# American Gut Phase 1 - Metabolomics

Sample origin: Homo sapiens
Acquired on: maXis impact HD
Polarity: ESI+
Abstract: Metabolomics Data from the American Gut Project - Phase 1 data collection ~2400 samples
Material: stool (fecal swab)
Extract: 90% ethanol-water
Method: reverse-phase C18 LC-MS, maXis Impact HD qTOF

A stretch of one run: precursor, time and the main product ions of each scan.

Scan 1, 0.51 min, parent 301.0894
<pre>
301.088	999;
237.087	100;
283.073	96;
140.002	85;
299.178	81;
281.253	74;
168.009	70;
238.117	70;
81.030	61;
170.061	61;
299.068	61;
216.134	57;
209.052	55;
215.089	55;
284.106	55;
124.072	50;
195.110	50;
283.161	50
</pre>

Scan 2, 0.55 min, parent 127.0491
<pre>
127.050	999;
84.958	161;
104.008	87;
116.971	87;
125.003	74;
85.956	51
</pre>

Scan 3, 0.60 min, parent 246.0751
<pre>
126.011	999;
227.061	232;
113.034	163;
99.001	127;
198.032	99;
144.023	94;
128.006	89;
127.011	85;
130.084	85;
125.001	62;
229.016	56;
170.047	47;
201.127	36;
170.028	33;
205.822	33;
97.988	30;
87.041	29;
154.026	29
</pre>

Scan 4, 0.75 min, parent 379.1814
<pre>
295.127	999;
343.149	374;
361.160	332;
297.140	293;
363.170	254;
345.164	230;
218.099	194;
164.109	168;
332.888	150;
278.103	147;
200.090	138;
325.135	135;
122.073	117;
301.090	99;
230.056	96;
184.095	93;
230.138	90;
174.963	84
</pre>

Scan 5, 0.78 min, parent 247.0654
<pre>
126.012	999;
247.065	514;
128.008	477;
127.012	315;
245.071	292;
228.063	165;
88.041	126;
144.024	102;
146.022	86;
129.008	79;
199.026	78;
99.000	76;
227.059	76;
171.034	70;
200.129	62;
229.055	62;
235.940	55;
156.021	54
</pre>

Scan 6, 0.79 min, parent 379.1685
<pre>
379.174	999;
295.126	785;
361.158	430;
343.153	399;
345.173	371;
297.136	220;
169.029	198;
227.199	189;
363.177	173;
128.070	141;
164.110	126;
327.156	119;
218.069	116;
294.857	116;
307.135	113;
200.093	110;
254.098	104;
114.057	101
</pre>

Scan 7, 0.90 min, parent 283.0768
<pre>
283.078	999;
152.055	205;
162.885	133;
265.081	111;
136.019	98;
172.914	92;
178.085	92;
203.940	92;
204.980	92;
172.082	85;
95.084	76;
220.124	76;
255.963	76;
265.247	76;
83.083	73;
228.063	73;
228.879	70;
226.063	66
</pre>

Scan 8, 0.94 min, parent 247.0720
<pre>
126.011	999;
127.013	780;
128.006	636;
247.071	357;
229.057	316;
199.038	271;
227.058	235;
88.039	147;
144.017	144;
200.031	141;
228.060	133;
245.070	122;
95.052	111;
100.073	108;
113.986	89;
89.042	80;
201.123	75;
99.001	72
</pre>

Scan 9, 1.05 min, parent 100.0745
<pre>
100.076	999;
84.959	39
</pre>

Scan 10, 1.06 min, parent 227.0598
<pre>
209.125	999;
125.071	448;
195.031	299;
140.021	279;
210.133	211;
115.039	170;
151.955	156;
126.013	143;
181.132	143;
186.957	136;
216.958	136;
114.967	122;
145.955	116
</pre>

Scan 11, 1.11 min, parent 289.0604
<pre>
126.010	999;
289.063	714;
125.004	225;
144.024	115;
132.038	94;
96.893	91;
116.064	91;
135.077	88;
223.966	88;
228.983	88;
242.023	85;
245.125	85;
196.033	82;
126.090	76;
195.037	73;
168.929	70;
145.964	67;
259.067	64
</pre>

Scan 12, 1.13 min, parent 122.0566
<pre>
122.057	999;
120.009	52;
105.068	50
</pre>

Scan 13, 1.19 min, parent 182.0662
<pre>
182.066	999;
141.958	255;
159.970	125;
97.967	69;
154.946	55;
137.110	51;
139.089	48;
141.068	45;
167.045	45;
122.058	40;
163.936	37;
179.011	35;
145.908	34;
163.147	34;
105.934	33;
154.075	33;
105.037	31;
135.942	30
</pre>

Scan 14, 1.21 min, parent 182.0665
<pre>
182.069	999;
141.959	220;
159.965	194;
97.969	108;
122.055	98;
153.034	93;
163.941	83;
106.943	78;
164.034	76;
104.984	73;
167.052	71;
136.072	68;
118.943	66;
171.017	63;
139.058	61;
142.962	61;
98.005	53;
146.935	53
</pre>

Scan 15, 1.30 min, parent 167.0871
<pre>
120.080	999;
121.083	130;
103.053	110;
84.957	88;
149.057	69;
107.046	48;
167.089	44;
104.055	42;
108.053	34;
162.011	28;
151.076	26;
150.065	24;
131.051	22;
120.940	21
</pre>

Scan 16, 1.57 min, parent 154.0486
<pre>
154.049	999;
106.995	121;
132.008	87;
78.995	81;
107.047	79;
80.990	68;
143.011	63;
125.961	50;
142.014	50;
125.000	42
</pre>

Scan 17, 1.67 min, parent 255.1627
<pre>
195.112	999;
255.164	419;
196.110	275;
118.071	157;
133.063	148;
212.088	144;
175.057	135;
219.200	135;
131.000	131;
176.939	118;
197.113	113;
196.047	105;
167.113	96;
194.135	83;
239.149	83;
195.081	74;
238.111	74
</pre>

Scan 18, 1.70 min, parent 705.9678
<pre>
644.011	999;
645.011	207;
648.956	114;
99.012	96;
365.918	96;
415.989	90;
624.024	90;
545.900	84;
614.867	84;
83.063	82;
252.886	82;
570.941	76;
371.953	73;
574.563	73;
598.931	70;
597.921	67;
649.992	67;
243.935	64
</pre>

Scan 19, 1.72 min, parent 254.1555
<pre>
254.159	999;
195.113	756;
167.117	121;
238.120	84;
244.983	60;
196.114	59;
178.995	54;
218.923	40;
95.086	37;
234.130	37;
216.936	35;
237.139	35;
125.066	34;
193.098	32;
197.922	32;
228.006	28
</pre>

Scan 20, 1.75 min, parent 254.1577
<pre>
195.113	999;
196.118	314;
238.123	279;
194.131	192;
239.154	161;
118.917	148;
218.899	140;
166.135	109;
195.921	109;
197.997	109;
238.100	100;
233.937	96;
198.931	92;
204.916	92;
167.107	87;
225.869	83;
227.057	83;
234.951	83
</pre>

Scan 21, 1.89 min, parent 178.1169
<pre>
119.050	999;
102.965	770;
122.950	687;
130.998	687;
158.959	583;
148.990	562;
86.094	541;
84.959	500;
167.019	479;
149.010	416;
128.950	395
</pre>

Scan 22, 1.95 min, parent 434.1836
<pre>
434.190	999;
395.190	146;
129.134	88;
313.209	88;
184.118	83;
116.053	78;
432.219	70;
395.115	65;
121.025	63;
201.069	63;
408.890	60;
356.165	58;
400.082	58;
414.195	58;
169.096	55;
273.150	53;
317.313	53;
174.092	50
</pre>

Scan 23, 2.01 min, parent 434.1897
<pre>
434.193	999;
169.093	198;
127.084	150;
417.165	144;
204.068	133;
393.980	133;
323.149	127;
201.052	120;
163.084	113;
170.129	110;
194.054	110;
260.059	110;
234.911	103;
324.161	96;
432.213	96;
147.052	89;
278.969	89;
210.988	82
</pre>

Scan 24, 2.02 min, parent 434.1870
<pre>
434.188	999;
169.097	129;
392.186	126;
202.071	101;
333.156	101;
107.068	91;
236.990	91;
269.940	88;
291.186	88;
432.209	88;
348.137	85;
349.800	85;
175.081	82;
383.208	82;
295.009	76;
307.373	76;
316.269	76;
146.164	72
</pre>

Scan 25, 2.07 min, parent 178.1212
<pre>
178.123	999;
119.045	155;
151.100	85;
135.942	72;
124.964	60;
138.963	56;
150.017	51;
144.981	49;
147.018	48;
149.011	44;
148.964	28
</pre>

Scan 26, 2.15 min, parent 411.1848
<pre>
411.188	999;
278.119	106;
391.178	92;
252.105	84;
307.020	84;
337.161	82;
227.142	78;
120.052	76;
157.080	74;
399.490	74;
329.095	72;
217.077	70;
239.084	66;
257.028	66;
126.055	64;
277.132	64;
229.109	60;
199.108	56
</pre>

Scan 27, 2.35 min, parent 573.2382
<pre>
573.242	999;
555.236	447;
393.178	227;
146.073	169;
410.157	142;
304.986	132;
394.184	132;
174.070	129;
175.069	129;
321.163	125;
321.191	122;
362.830	122;
249.061	115;
375.164	115;
279.145	108;
556.228	108;
216.079	105;
457.111	105
</pre>

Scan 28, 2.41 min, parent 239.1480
<pre>
89.058	999;
239.148	887;
133.085	421;
195.117	399;
177.113	201;
86.095	137;
191.052	124;
122.069	118;
214.963	112;
231.079	109;
180.078	105;
196.054	99;
218.059	86;
180.990	83;
219.022	83;
178.115	77;
148.108	70;
134.088	67
</pre>

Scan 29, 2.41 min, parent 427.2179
<pre>
427.219	999;
310.140	244;
246.126	115;
266.120	101;
190.098	81;
353.188	66;
425.115	63;
247.123	62;
125.062	59;
416.138	58;
118.094	56;
264.130	52;
314.974	51;
208.109	48;
222.993	48;
292.126	48;
228.064	47;
411.169	47
</pre>

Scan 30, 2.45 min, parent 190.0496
<pre>
162.055	999;
190.048	753;
144.043	200;
163.055	62;
172.035	56;
145.021	31;
81.072	22
</pre>
